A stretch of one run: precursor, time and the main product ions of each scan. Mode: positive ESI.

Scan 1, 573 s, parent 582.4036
<mass_to_charge>80.9475 115.1129 582.4040</mass_to_charge>
<intensity>0.02 0.02 1.00</intensity>

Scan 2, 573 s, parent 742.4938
<mass_to_charge>115.0759 117.0926 140.0685 184.8901 281.0507 387.2354 389.2508 445.2820 447.2880 503.3151 563.3782 621.4235 677.4561 735.4680 742.4960</mass_to_charge>
<intensity>0.06 0.03 0.03 0.03 0.03 0.05 0.03 0.03 0.03 0.04 0.03 0.03 0.03 0.03 1.00</intensity>

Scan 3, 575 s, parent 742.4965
<mass_to_charge>115.0730 284.8147 719.5002 719.9931 720.5032 742.4929</mass_to_charge>
<intensity>0.03 0.02 0.03 0.06 0.02 1.00</intensity>

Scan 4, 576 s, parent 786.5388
<mass_to_charge>184.0701 284.8121 737.5138 742.0102 786.5394</mass_to_charge>
<intensity>0.02 0.03 0.01 0.01 1.00</intensity>

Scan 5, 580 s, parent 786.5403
<mass_to_charge>785.5339 786.0322 786.5400</mass_to_charge>
<intensity>0.07 0.05 1.00</intensity>

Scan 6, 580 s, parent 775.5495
<mass_to_charge>81.0316 115.0773 117.0914 157.1051 157.1230 175.1333 186.1238 233.1755 313.2000 331.2077 389.2515 447.2938 448.3017 505.3343 563.3781 564.3776 621.4203 622.4249 677.4523 679.4593 737.5047 738.5084</mass_to_charge>
<intensity>0.22 0.26 0.61 0.21 0.39 0.56 0.39 0.38 0.31 0.28 0.72 1.00 0.26 0.76 0.74 0.23 0.73 0.34 0.23 0.50 0.53 0.25</intensity>

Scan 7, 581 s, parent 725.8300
<mass_to_charge>724.9357 725.4981 725.7407 725.8303 726.1684</mass_to_charge>
<intensity>0.06 0.93 0.05 1.00 0.68</intensity>

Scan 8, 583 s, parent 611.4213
<mass_to_charge>184.8921 609.3395 611.4218</mass_to_charge>
<intensity>0.05 0.32 1.00</intensity>

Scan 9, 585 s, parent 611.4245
<mass_to_charge>609.3417 611.4240</mass_to_charge>
<intensity>0.08 1.00</intensity>

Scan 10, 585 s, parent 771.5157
<mass_to_charge>115.0764 117.0911 132.9900 157.1227 175.1339 284.8178 387.2404 389.2473 447.2973 503.3152 505.3362 506.3383 561.3602 563.3793 619.4030 621.4193 679.4646 680.4590 737.4947 748.5038 749.0223 771.5165</mass_to_charge>
<intensity>0.07 0.06 0.02 0.04 0.04 0.03 0.05 0.05 0.08 0.04 0.05 0.03 0.03 0.04 0.03 0.04 0.05 0.03 0.05 0.05 0.03 1.00</intensity>

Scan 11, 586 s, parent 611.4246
<mass_to_charge>477.3264 609.3442 611.4241</mass_to_charge>
<intensity>0.01 0.07 1.00</intensity>

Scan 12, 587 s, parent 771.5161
<mass_to_charge>285.8151 389.2585 445.2754 748.5214 749.0137 771.5144</mass_to_charge>
<intensity>0.02 0.02 0.02 0.03 0.02 1.00</intensity>

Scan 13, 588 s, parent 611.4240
<mass_to_charge>283.2620 284.8174 356.0706 609.3423 611.4240</mass_to_charge>
<intensity>0.01 0.01 0.01 0.07 1.00</intensity>

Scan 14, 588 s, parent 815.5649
<mass_to_charge>190.9047 815.5605</mass_to_charge>
<intensity>0.01 1.00</intensity>

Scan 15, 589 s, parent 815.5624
<mass_to_charge>90.9764 337.0939 812.5323 815.5605</mass_to_charge>
<intensity>0.01 0.01 0.01 1.00</intensity>

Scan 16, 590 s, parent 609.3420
<mass_to_charge>184.8864 223.0680 607.3217 609.3428</mass_to_charge>
<intensity>0.04 0.06 0.32 1.00</intensity>

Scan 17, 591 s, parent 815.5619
<mass_to_charge>814.5526 815.0559 815.4064 815.5610 815.9334</mass_to_charge>
<intensity>0.08 0.06 0.01 1.00 0.01</intensity>

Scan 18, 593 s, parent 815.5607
<mass_to_charge>814.5531 815.0569 815.5608 815.6786</mass_to_charge>
<intensity>0.11 0.10 1.00 0.01</intensity>

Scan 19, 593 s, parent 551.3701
<mass_to_charge>96.9235 155.0520 551.3699</mass_to_charge>
<intensity>0.06 0.05 1.00</intensity>

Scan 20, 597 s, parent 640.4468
<mass_to_charge>283.2610 640.4456</mass_to_charge>
<intensity>0.03 1.00</intensity>

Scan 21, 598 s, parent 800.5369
<mass_to_charge>81.0313 115.0757 117.0928 157.1066 173.1174 175.1348 233.1728 313.2016 337.1069 389.2547 447.2968 505.3369 563.3730 619.4081 621.4205 677.4360 679.4573 737.5096 777.5289 778.0400 795.5414 800.5381</mass_to_charge>
<intensity>0.04 0.07 0.06 0.04 0.03 0.03 0.02 0.04 0.02 0.08 0.04 0.04 0.06 0.02 0.06 0.04 0.05 0.05 0.02 0.03 0.03 1.00</intensity>

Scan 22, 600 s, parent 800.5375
<mass_to_charge>117.0928 175.1361 447.2859 505.3329 621.4276 795.5439 800.5395</mass_to_charge>
<intensity>0.06 0.07 0.17 0.10 0.06 0.06 1.00</intensity>

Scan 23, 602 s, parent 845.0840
<mass_to_charge>337.1047 843.5766 845.0831</mass_to_charge>
<intensity>0.01 0.09 1.00</intensity>

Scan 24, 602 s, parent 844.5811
<mass_to_charge>80.9453 337.1042 795.5554 844.5814</mass_to_charge>
<intensity>0.01 0.01 0.01 1.00</intensity>

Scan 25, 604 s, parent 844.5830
<mass_to_charge>843.4821 843.5729 844.0757 844.4329 844.5820 844.8982</mass_to_charge>
<intensity>0.01 0.10 0.11 0.01 1.00 0.01</intensity>

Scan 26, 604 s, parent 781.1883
<mass_to_charge>73.0472 147.0623 223.0646 224.0672 268.9958 283.0486 285.0057 299.0619 300.0633 341.0150 342.0185 355.0725 356.0710 357.0690 358.0750 359.0694 361.0305 371.1017 372.1030 373.0972 374.0944 781.1877</mass_to_charge>
<intensity>0.01 0.01 0.02 0.01 0.01 0.01 0.01 0.02 0.01 0.01 0.01 0.05 0.03 0.03 0.01 0.01 0.02 0.02 0.01 0.01 0.01 1.00</intensity>

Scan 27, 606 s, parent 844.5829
<mass_to_charge>337.1090 844.5817</mass_to_charge>
<intensity>0.01 1.00</intensity>

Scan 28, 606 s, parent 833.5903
<mass_to_charge>115.0759 117.0922 157.1042 157.1230 175.1329 186.1249 233.1739 313.2003 331.2088 389.2500 447.2954 505.3359 563.3752 564.3779 619.4006 621.4171 622.4214 679.4583 737.5070 795.5474 796.5445 830.0613</mass_to_charge>
<intensity>0.42 0.87 0.39 0.37 0.73 0.42 0.48 0.24 0.32 1.00 0.86 0.82 0.87 0.25 0.26 0.62 0.30 0.80 0.51 0.52 0.29 0.39</intensity>

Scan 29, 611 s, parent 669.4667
<mass_to_charge>669.4672</mass_to_charge>
<intensity>1.00</intensity>

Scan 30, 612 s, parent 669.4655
<mass_to_charge>190.9017 284.8127 669.4650</mass_to_charge>
<intensity>0.01 0.02 1.00</intensity>

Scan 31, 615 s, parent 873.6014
<mass_to_charge>190.9052 873.6025</mass_to_charge>
<intensity>0.02 1.00</intensity>

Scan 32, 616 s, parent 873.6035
<mass_to_charge>117.0894 190.8990 389.2535 737.4836 872.0825 873.6019</mass_to_charge>
<intensity>0.01 0.01 0.01 0.01 0.01 1.00</intensity>

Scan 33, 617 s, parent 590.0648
<mass_to_charge>119.9541 177.1316 559.0124 569.9845 587.5528 590.0657</mass_to_charge>
<intensity>0.02 0.02 0.02 0.02 0.03 1.00</intensity>

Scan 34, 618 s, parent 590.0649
<mass_to_charge>117.9581 175.0691 203.0920 251.0600 365.1282 590.0640</mass_to_charge>
<intensity>0.02 0.02 0.02 0.02 0.02 1.00</intensity>

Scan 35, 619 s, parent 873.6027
<mass_to_charge>190.9013 389.2563 563.3807 873.6021</mass_to_charge>
<intensity>0.01 0.01 0.01 1.00</intensity>

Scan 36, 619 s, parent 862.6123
<mass_to_charge>99.0801 115.0754 117.0915 157.1042 157.1226 175.1331 186.1243 215.1464 331.2111 389.2509 447.2950 505.3360 563.3760 564.3862 621.4199 679.4633 680.4637 737.5028 795.5469 853.5861 859.0765 859.5787</mass_to_charge>
<intensity>0.23 0.33 0.47 0.33 0.36 0.48 0.29 0.24 0.24 0.52 0.75 1.00 0.61 0.25 0.75 0.64 0.26 0.47 0.47 0.35 0.41 0.28</intensity>

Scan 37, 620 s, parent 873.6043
<mass_to_charge>872.5952 873.0929 873.6030 873.8817 873.9923</mass_to_charge>
<intensity>0.07 0.06 1.00 0.01 0.01</intensity>

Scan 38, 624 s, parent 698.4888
<mass_to_charge>80.9481 190.9016 698.4859</mass_to_charge>
<intensity>0.02 0.05 1.00</intensity>

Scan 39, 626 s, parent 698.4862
<mass_to_charge>190.9017 355.0748 698.4897</mass_to_charge>
<intensity>0.03 0.01 1.00</intensity>

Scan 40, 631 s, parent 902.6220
<mass_to_charge>563.3723 853.5892 902.6232</mass_to_charge>
<intensity>0.01 0.01 1.00</intensity>

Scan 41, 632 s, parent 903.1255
<mass_to_charge>895.2859 900.5831 901.5392 901.6168 903.1244</mass_to_charge>
<intensity>0.01 0.01 0.01 0.11 1.00</intensity>

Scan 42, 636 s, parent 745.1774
<mass_to_charge>108.0856 203.0934 380.2470 409.2678 745.1772</mass_to_charge>
<intensity>0.04 0.04 0.04 0.04 1.00</intensity>

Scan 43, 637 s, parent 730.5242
<mass_to_charge>108.0835 115.0764 117.0912 117.9596 175.1344 186.1236 195.1429 233.1730 447.2946 505.3427 621.4190 727.5089 728.0099 728.5098 729.0097</mass_to_charge>
<intensity>0.04 0.05 0.07 0.04 0.06 0.04 0.06 0.08 0.08 0.05 0.04 1.00 0.93 0.44 0.21</intensity>

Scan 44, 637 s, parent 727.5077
<mass_to_charge>108.0853 115.0746 117.0921 117.9598 137.1064 157.1210 175.1345 233.1797 447.2972 505.3371 685.4333 725.8337 727.5049</mass_to_charge>
<intensity>0.05 0.04 0.08 0.04 0.06 0.04 0.07 0.04 0.05 0.04 0.07 0.04 1.00</intensity>

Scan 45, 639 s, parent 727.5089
<mass_to_charge>108.0835 117.0922 137.1061 233.1762 283.9476 447.2958 505.3383 679.4589 685.4352 725.8367 727.5081</mass_to_charge>
<intensity>0.03 0.03 0.03 0.02 0.02 0.03 0.02 0.03 0.03 0.03 1.00</intensity>

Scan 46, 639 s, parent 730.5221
<mass_to_charge>157.1241 175.1340 727.5081 728.0114 728.5074 729.0150</mass_to_charge>
<intensity>0.04 0.05 1.00 0.81 0.39 0.17</intensity>

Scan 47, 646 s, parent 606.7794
<mass_to_charge>79.0653 87.0456 108.0845 115.0752 115.9631 117.0929 166.1288 175.1347 545.3755 603.3772</mass_to_charge>
<intensity>0.62 0.80 0.69 0.63 0.77 1.00 0.63 0.50 0.47 0.50</intensity>

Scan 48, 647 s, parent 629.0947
<mass_to_charge>115.9639 174.0734 175.1360 223.0608 247.0506 249.0658 250.8574 307.1076 313.2023 355.0730 419.2173 438.2905 447.2883 563.3794 627.3051 629.0953</mass_to_charge>
<intensity>0.02 0.01 0.01 0.01 0.01 0.01 0.01 0.02 0.01 0.02 0.01 0.01 0.01 0.01 0.01 1.00</intensity>

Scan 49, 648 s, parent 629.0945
<mass_to_charge>117.9580 119.9556 155.0814 174.0714 223.0648 355.0705 365.1440 389.2613 409.2710 438.2973 505.3415 563.3785 621.4305 626.0446 629.0939</mass_to_charge>
<intensity>0.01 0.01 0.01 0.02 0.01 0.01 0.01 0.01 0.01 0.01 0.01 0.01 0.01 0.01 1.00</intensity>

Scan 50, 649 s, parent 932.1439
<mass_to_charge>190.8976 930.6384 932.1444</mass_to_charge>
<intensity>0.02 0.03 1.00</intensity>

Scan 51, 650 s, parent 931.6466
<mass_to_charge>930.6340 931.1587 931.6432 932.1462</mass_to_charge>
<intensity>0.02 0.02 1.00 0.82</intensity>

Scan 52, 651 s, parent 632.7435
<mass_to_charge>117.9586 174.0738 629.0940 629.4285 629.7620 630.0927 630.4266</mass_to_charge>
<intensity>0.04 0.05 0.33 1.00 0.60 0.14 0.11</intensity>

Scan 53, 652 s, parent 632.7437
<mass_to_charge>621.4198 628.7664 629.0902 629.4266 629.7626 630.0953 630.4313</mass_to_charge>
<intensity>0.06 0.06 0.25 1.00 0.56 0.21 0.09</intensity>

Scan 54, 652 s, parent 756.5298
<mass_to_charge>157.1006 467.3115 756.5275</mass_to_charge>
<intensity>0.05 0.05 1.00</intensity>

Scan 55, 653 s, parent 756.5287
<mass_to_charge>337.1093 467.8240 756.5291</mass_to_charge>
<intensity>0.03 0.04 1.00</intensity>

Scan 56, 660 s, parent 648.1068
<mass_to_charge>115.9650 158.9855 337.1045 648.1072</mass_to_charge>
<intensity>0.01 0.02 0.04 1.00</intensity>

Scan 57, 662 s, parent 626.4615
<mass_to_charge>478.9935 541.0076 623.0323 624.0344</mass_to_charge>
<intensity>0.05 0.10 1.00 0.29</intensity>

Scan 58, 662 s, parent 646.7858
<mass_to_charge>99.0825 117.9627 203.0952 232.1103 331.2100 337.1004 409.2627 525.3502 563.3689 621.4099</mass_to_charge>
<intensity>0.57 0.64 1.00 0.98 0.78 0.67 0.62 0.57 0.66 0.53</intensity>

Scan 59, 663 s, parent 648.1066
<mass_to_charge>117.9601 160.9832 337.1031 389.2513 447.2897 505.3345 621.4223 648.1069</mass_to_charge>
<intensity>0.01 0.01 0.01 0.01 0.01 0.01 0.01 1.00</intensity>

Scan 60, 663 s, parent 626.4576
<mass_to_charge>541.0082 623.0324 624.0343</mass_to_charge>
<intensity>0.11 1.00 0.24</intensity>

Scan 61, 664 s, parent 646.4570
<mass_to_charge>115.9641 117.9604 119.9547 190.9040 337.1031 438.2892 438.7893 447.2921 467.3111 505.3314 563.3745 582.8734 605.0063 621.4119</mass_to_charge>
<intensity>0.96 0.79 0.67 0.62 0.70 0.50 0.49 0.47 0.53 0.46 0.59 0.47 0.53 1.00</intensity>

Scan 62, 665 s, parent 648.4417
<mass_to_charge>115.9668 117.9594 337.1060 409.2647 447.2899 467.3074 481.2278 505.3371 563.3744 621.4285 648.4412</mass_to_charge>
<intensity>0.01 0.01 0.01 0.01 0.01 0.01 0.01 0.01 0.01 0.01 1.00</intensity>

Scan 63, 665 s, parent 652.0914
<mass_to_charge>648.1042 648.4410 648.7749 649.1105 649.4441 649.7772</mass_to_charge>
<intensity>0.05 0.59 1.00 0.64 0.18 0.09</intensity>

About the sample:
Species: Homo sapiens
Instrument: maXis
Preparation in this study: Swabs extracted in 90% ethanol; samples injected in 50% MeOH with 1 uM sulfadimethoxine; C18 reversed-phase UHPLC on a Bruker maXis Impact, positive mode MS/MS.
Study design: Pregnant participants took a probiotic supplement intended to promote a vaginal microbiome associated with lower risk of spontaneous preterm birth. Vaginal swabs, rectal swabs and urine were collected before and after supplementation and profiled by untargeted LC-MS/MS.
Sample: method: C18 RP-UHPLC, positive, Bruker maXis Impact; clinical group: pregnant; treatment: after probiotic supplement; material: vaginal swab
Study: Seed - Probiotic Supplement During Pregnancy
